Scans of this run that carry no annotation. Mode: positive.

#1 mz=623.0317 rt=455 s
m/z	540.0035	623.0313	477.9853	558.0146	475.9903	393.9626	455.9833	415.9657	413.9689	331.9429	541.0069	351.9503	289.9300	457.9782	290.9123	353.9464	287.9331	329.9470
Rel. Int.	1000	867	409	349	255	223	215	146	144	139	114	93	78	62	51	49	47	44

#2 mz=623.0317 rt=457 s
m/z	540.0040	623.0320	477.9852	558.0156	475.9892	393.9636	455.9820	413.9697	415.9653	331.9427	541.0046	351.9497	289.9290	457.9788	353.9451	269.9203	395.9600	287.9334
Rel. Int.	1000	839	372	341	241	219	207	156	137	126	95	90	75	58	53	50	47	44

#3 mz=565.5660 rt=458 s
m/z	282.2647	310.2974	311.3013	327.3247	281.2815	283.2680	299.2935	309.3142	565.5623	284.2766	300.2956	328.3307	312.3079	563.3113
Rel. Int.	1000	816	214	198	180	173	152	105	53	44	43	41	30	13

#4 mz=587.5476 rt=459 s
m/z	587.5469	558.0156	475.9947	105.0374	437.1909	393.9618	559.0155	585.4362	308.2834	312.2856
Rel. Int.	1000	72	14	13	12	12	11	11	10	9

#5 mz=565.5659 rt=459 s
m/z	282.2655	310.2988	311.3009	299.2928	283.2697	327.3266	281.2796	309.3137	565.5662	328.3269	284.2759	300.3033	563.4254	312.3069	562.4106
Rel. Int.	1000	943	265	196	193	192	188	180	64	55	42	33	24	21	20

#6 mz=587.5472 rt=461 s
m/z	587.5483	558.0166	586.0460	455.9728	413.9723	585.0650	335.1684
Rel. Int.	1000	105	52	24	23	19	16

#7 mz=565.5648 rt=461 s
m/z	282.2641	310.2994	311.3023	283.2671	299.2890	281.2819	327.3226	309.3170	284.2819	300.2937	328.3286	312.3084	565.5609	563.3648
Rel. Int.	1000	902	223	199	168	165	160	142	88	56	43	42	29	24

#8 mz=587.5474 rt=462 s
m/z	587.5485	558.0148	585.4285	455.9807	310.2941	393.9645	475.9895	437.1833
Rel. Int.	1000	141	25	24	23	19	18	18

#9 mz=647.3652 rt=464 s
m/z	647.3633	347.1652	441.2869	291.1065	514.2589	189.1425	403.2360	645.4244	644.6286
Rel. Int.	1000	53	40	21	16	16	16	15	14

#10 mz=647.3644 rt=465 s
m/z	647.3629	441.2844	147.0889	645.5641	347.1649	291.0949	123.0121	348.1680
Rel. Int.	1000	34	28	18	18	16	14	14

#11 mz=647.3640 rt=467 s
m/z	647.3646	441.2879	347.1649	348.1753	291.1025	587.5389
Rel. Int.	1000	57	38	31	23	20

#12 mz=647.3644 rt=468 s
m/z	647.3658	608.4194	441.2845	347.1681	609.4207	147.0893	291.1005	645.5836	644.5184	124.0591	645.4713	495.2642
Rel. Int.	1000	101	64	52	38	25	23	23	21	21	18	18

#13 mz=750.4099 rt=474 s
m/z	709.3823	710.3870	711.3825	712.3868	198.9541	713.3851	693.3492
Rel. Int.	1000	564	539	200	55	39	36

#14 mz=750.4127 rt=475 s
m/z	709.3813	711.3815	710.3875	712.3848	713.3900	198.9554	693.3551	695.3531	117.9298
Rel. Int.	1000	607	523	187	62	36	26	25	13

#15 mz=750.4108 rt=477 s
m/z	709.3810	711.3812	710.3859	712.3876	713.3908	198.9522	693.3517	694.3470	750.4083	190.8841	747.5466	216.9684	695.3543	653.3248
Rel. Int.	1000	576	466	178	36	33	27	21	18	17	16	15	15	15

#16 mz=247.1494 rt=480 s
m/z	124.0573	148.0601	107.0278	165.0890	125.0599	120.0507	83.0238	189.0916	103.0235	98.0262	70.0251	206.1194
Rel. Int.	1000	229	113	104	52	37	29	28	24	18	17	16

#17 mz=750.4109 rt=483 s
m/z	709.3815	711.3824	710.3869	712.3798	198.9523	713.3878	693.3594	694.3847
Rel. Int.	1000	562	452	177	58	34	20	15

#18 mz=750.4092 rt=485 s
m/z	709.3822	711.3834	710.3856	712.3832	198.9511	713.3864	693.3540	653.3221	190.8747
Rel. Int.	1000	637	576	182	56	39	38	29	18

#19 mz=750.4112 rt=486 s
m/z	709.3807	711.3814	710.3868	712.3829	198.9538	693.3492	713.3949	695.3528	679.4671	714.3893
Rel. Int.	1000	620	457	172	56	49	44	21	16	15

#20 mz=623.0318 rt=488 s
m/z	540.0035	623.0311	477.9834	558.0136	393.9638	475.9872	455.9804	415.9651	413.9704	331.9426	541.0054	351.9497	289.9286	457.9790	291.9255	311.9348	353.9456	290.9150
Rel. Int.	1000	865	385	365	258	243	215	200	162	113	103	100	87	77	68	52	49	47

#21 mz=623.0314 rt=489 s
m/z	540.0038	623.0320	477.9858	558.0158	393.9627	475.9884	455.9822	413.9683	415.9655	331.9421	351.9482	541.0063	289.9282	457.9791	353.9453	287.9297	416.9547	352.9325
Rel. Int.	1000	892	453	338	259	254	211	182	150	149	115	108	102	67	66	61	49	49

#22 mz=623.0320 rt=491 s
m/z	540.0036	623.0311	477.9845	558.0146	475.9887	455.9827	393.9631	415.9662	413.9695	331.9431	351.9498	541.0070	289.9301	457.9786	290.9108	353.9438	269.9202	287.9335
Rel. Int.	1000	808	363	348	225	217	212	157	141	130	96	73	66	65	58	52	50	47

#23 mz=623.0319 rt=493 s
m/z	540.0034	623.0323	477.9842	558.0153	393.9626	475.9888	455.9818	415.9673	331.9423	413.9703	541.0081	351.9512	289.9282	373.9555	457.9780	333.9387	269.9214	290.9166
Rel. Int.	1000	880	492	336	271	245	233	158	145	139	115	98	84	79	70	56	53	50

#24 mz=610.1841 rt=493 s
m/z	355.0581	239.0762	284.9940	356.0598	167.0311	299.0513	300.0492	266.9876	149.0189	418.9843	357.0585	240.0769	400.9779	285.9957	281.0360	221.0654	73.0071	402.9669
Rel. Int.	1000	398	360	310	295	270	184	178	167	159	152	119	111	107	104	98	92	85

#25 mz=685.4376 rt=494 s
m/z	685.4375	683.4277
Rel. Int.	1000	9

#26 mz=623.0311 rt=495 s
m/z	540.0029	623.0316	477.9851	558.0138	393.9623	475.9880	455.9829	413.9697	415.9645	541.0051	331.9440	351.9516	457.9793	289.9295	291.9276	274.9168	290.9171	287.9309
Rel. Int.	1000	821	367	283	212	201	176	149	131	120	106	86	52	51	50	49	49	48

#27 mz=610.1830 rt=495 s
m/z	355.0594	299.0488	239.0779	284.9958	356.0595	167.0310	221.0648	149.0187	285.9951	415.0324	357.0548	300.0462	418.9883	400.9793	303.0114	241.0745	147.0386	281.0387
Rel. Int.	1000	605	570	466	422	404	304	287	200	188	177	164	161	161	154	153	147	133

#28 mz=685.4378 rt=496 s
m/z	685.4373
Rel. Int.	1000

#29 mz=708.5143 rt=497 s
m/z	607.3900	551.3267	495.2611	663.4539	608.3948	552.3292	496.2655	664.4584	439.1976	665.4604	609.3988	497.2636	553.3328	440.1986	194.9806	383.1262	537.4803	363.1609
Rel. Int.	1000	1000	833	534	402	389	360	341	145	107	60	52	52	50	41	36	36	25

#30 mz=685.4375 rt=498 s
m/z	685.4373
Rel. Int.	1000

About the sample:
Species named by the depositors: Skin microbe isolates
MS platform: impact HD
Study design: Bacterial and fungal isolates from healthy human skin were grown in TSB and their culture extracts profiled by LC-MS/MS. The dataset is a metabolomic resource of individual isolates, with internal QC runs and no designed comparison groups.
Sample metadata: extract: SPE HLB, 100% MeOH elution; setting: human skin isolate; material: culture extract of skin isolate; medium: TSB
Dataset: Human Skin Microbiome Isolates
Keywords: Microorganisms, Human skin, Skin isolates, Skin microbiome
